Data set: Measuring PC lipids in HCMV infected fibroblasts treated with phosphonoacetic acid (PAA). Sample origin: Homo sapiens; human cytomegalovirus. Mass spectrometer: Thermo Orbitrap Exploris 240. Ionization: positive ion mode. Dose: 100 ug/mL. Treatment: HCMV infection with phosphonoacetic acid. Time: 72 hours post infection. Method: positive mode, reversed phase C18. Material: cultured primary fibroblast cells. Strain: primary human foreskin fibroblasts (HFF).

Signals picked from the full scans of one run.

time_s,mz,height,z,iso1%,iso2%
716,762.712,4.3e5,1,65,-
716,590.433,2.1e5,-,-,-
716,518.384,1.2e5,-,-,-
717,968.862,6.6e5,1,50,-
717,687.547,5.6e5,1,51,-
717,1061.850,3.5e5,1,71,-
717,1315.202,3.4e5,1,94,51
717,678.618,3.3e5,1,53,-
717,625.643,2.0e5,-,-,-
717,515.891,1.6e5,-,-,-
717,453.367,1.0e5,-,-,-
718,940.832,7.5e5,1,53,-
718,948.779,4.9e5,1,71,-
718,1321.161,3.2e5,-,-,-
718,903.740,2.8e5,1,75,-
718,1018.860,2.6e5,-,-,-
718,949.805,2.5e5,-,-,-
718,1033.880,1.9e5,-,-,-
718,886.786,1.9e5,1,73,-
718,467.493,1.1e5,-,-,-
718,726.502,9.3e4,-,-,-
718,467.382,8.8e4,-,-,-
719,982.879,8.3e5,1,64,-
719,879.741,7.3e5,1,63,21
719,895.715,3.8e5,1,61,-
719,954.848,3.6e5,1,82,-
719,841.726,1.6e5,-,-,-
719,649.591,1.3e5,-,-,-
719,545.439,7.1e4,-,-,-
720,920.859,6.7e5,1,57,24
720,576.417,2.4e5,-,-,-
720,532.436,2.3e5,-,-,-
720,653.675,2.0e5,-,-,-
720,216.196,1.9e5,-,-,-
720,871.647,1.6e5,-,-,-
720,919.715,1.3e5,-,-,-
720,786.600,1.3e5,-,-,-
720,732.553,1.2e5,-,-,-
720,226.199,8.0e4,-,-,-
721,948.804,3.2e5,-,-,-
721,297.219,1.8e5,-,-,-
721,1032.896,1.2e5,-,-,-
721,558.451,8.7e4,-,-,-
722,1008.894,7.4e5,1,85,-
722,966.848,7.3e5,1,69,-
722,994.879,3.9e5,1,73,-
722,367.336,1.4e5,-,-,-
722,990.850,1.2e5,-,-,-
722,704.634,9.6e4,-,-,-
723,980.864,4.0e5,1,64,-
723,929.756,2.9e5,1,68,-
723,1647.448,2.3e5,1,119,-
723,945.731,1.4e5,1,87,-
723,624.236,1.1e5,-,-,-
723,274.274,1.0e5,-,-,-
723,230.211,9.3e4,-,-,-
723,725.699,8.4e4,-,-,-
724,800.727,8.0e5,1,71,-
724,772.697,6.4e5,1,54,-
724,659.573,4.4e5,1,49,-
724,721.589,4.4e5,-,-,-
724,654.618,4.1e5,1,43,-
724,696.665,3.9e5,1,51,-
724,787.715,3.5e5,-,-,-
724,867.741,1.9e5,1,53,-
724,279.093,1.8e5,-,-,-
724,761.220,1.5e5,-,-,-
724,352.898,1.4e5,-,-,-
724,702.863,1.2e5,-,-,-
724,660.614,9.9e4,-,-,-
724,526.431,9.0e4,-,-,-
724,778.554,9.0e4,-,-,-
724,675.547,8.0e4,-,-,-
725,947.882,4.5e5,1,39,-
725,738.712,3.3e5,1,59,-
725,785.700,2.7e5,-,-,-
725,798.712,1.9e5,-,-,-
725,992.864,1.6e5,-,-,-
725,1035.914,1.5e5,-,-,-
725,225.209,1.3e5,-,-,-
725,444.405,1.2e5,-,-,-
725,240.232,9.7e4,-,-,-
725,562.446,9.7e4,-,-,-
725,883.716,8.7e4,-,-,-
726,942.848,7.5e5,1,65,-
726,784.697,3.0e5,-,-,-
726,826.744,2.4e5,1,69,-
726,974.816,1.6e5,-,-,-
726,1020.896,1.2e5,-,-,-
726,596.608,9.5e4,-,-,-
726,592.457,8.9e4,-,-,-
726,489.313,7.8e4,-,-,-
727,956.864,5.5e5,1,63,-
727,912.802,2.3e5,1,89,-
727,747.605,1.8e5,-,-,-
727,311.234,1.0e5,-,-,-
727,556.254,7.6e4,-,-,-
727,210.185,7.3e4,-,-,-
728,845.700,2.1e5,-,-,-
728,1006.880,1.7e5,1,67,-
728,993.867,1.4e5,-,-,-
728,549.240,1.2e5,-,-,-
729,829.725,6.5e5,1,52,-
729,921.731,1.9e5,-,-,-
729,582.862,1.1e5,-,-,-
729,447.347,9.2e4,-,-,-
729,517.446,7.5e4,-,-,-
730,570.457,1.1e5,-,-,-
730,226.200,9.2e4,-,-,-
731,1088.870,1.4e5,-,-,-
731,239.225,1.1e5,-,-,-
731,1083.915,8.9e4,-,-,-
732,762.712,7.6e5,1,49,24
732,888.801,7.2e5,1,86,-
732,713.563,2.6e5,-,-,-
732,1246.017,2.5e5,-,-,-
733,680.634,6.8e5,1,59,-
733,1322.174,6.1e5,1,81,-
733,1317.218,4.0e5,1,108,-
733,1034.911,2.5e5,-,-,-
733,685.589,1.9e5,-,-,-
733,675.608,1.8e5,-,-,-
733,532.399,1.5e5,-,-,-
733,479.407,1.5e5,-,-,-
733,546.415,1.4e5,-,-,-
733,560.430,1.3e5,-,-,-
733,788.616,9.6e4,-,-,-
734,698.681,8.3e5,1,47,-
734,638.656,7.5e5,-,-,-
734,1252.183,6.8e5,-,-,-
734,663.547,5.0e5,1,50,-
734,1037.852,4.9e5,1,49,-
734,1481.327,3.6e5,-,-,-
734,713.699,3.4e5,-,-,-
734,665.460,3.0e5,-,-,-
734,667.690,2.8e5,-,-,-
734,722.681,2.7e5,1,50,-
734,544.436,2.5e5,-,-,-
734,593.597,1.8e5,-,-,-
734,938.816,1.4e5,-,-,-
734,482.405,1.4e5,-,-,-
735,802.743,7.4e5,1,58,-
735,774.713,5.8e5,1,50,-
735,788.728,5.0e5,-,-,-
735,745.661,2.3e5,-,-,-
735,430.389,2.0e5,-,-,-
735,640.298,1.5e5,-,-,-
735,282.222,1.5e5,-,-,-
736,905.757,4.6e5,-,-,-
736,362.926,2.0e5,-,-,-
737,225.196,7.5e5,-,-,-
737,366.373,7.3e5,1,31,-
737,985.898,5.9e5,-,-,-
737,371.315,5.8e5,-,-,-
737,280.162,4.5e5,-,-,-
737,339.345,4.2e5,-,-,-
737,261.148,4.0e5,-,-,-
737,256.046,2.6e5,-,-,-
737,577.519,2.5e5,-,-,-
737,458.420,1.6e5,-,-,-
738,798.587,8.3e5,1,57,-
738,651.607,8.0e5,-,-,-
738,950.817,7.9e5,1,64,-
738,257.226,5.8e5,-,-,-
738,1065.872,5.3e5,-,-,-
738,259.242,5.0e5,-,-,-
738,696.647,4.9e5,-,-,-
738,1532.356,4.7e5,1,110,-
738,313.289,4.0e5,-,-,-
738,371.368,3.2e5,-,-,-
738,506.420,2.7e5,-,-,-
738,681.483,2.6e5,-,-,-
738,538.538,2.5e5,-,-,-
738,226.217,1.9e5,-,-,-
738,976.832,1.7e5,-,-,-
739,287.273,5.8e5,-,-,-
739,243.211,5.3e5,-,-,-
739,809.564,4.8e5,-,-,-
739,682.649,4.6e5,-,-,-
739,303.225,4.4e5,-,-,-
739,289.210,2.9e5,-,-,-
739,247.242,2.6e5,-,-,-
739,394.293,2.2e5,-,-,-
740,838.785,6.0e5,1,63,-
740,1022.911,2.3e5,1,90,-
741,1307.234,4.0e5,1,90,-
741,694.718,2.2e5,-,-,-
742,996.895,7.2e5,1,71,-
743,786.712,5.9e5,1,52,-
743,466.380,5.6e5,-,-,-
743,923.746,5.5e5,-,-,-
743,982.879,5.3e5,1,72,-
743,931.773,5.1e5,1,63,-
743,652.671,4.3e5,-,-,-
743,914.816,4.3e5,1,69,-
743,954.837,2.9e5,-,-,-
743,1346.255,2.9e5,-,-,-
743,814.743,2.4e5,-,-,-
743,566.888,2.0e5,-,-,-
743,625.643,1.9e5,-,-,-
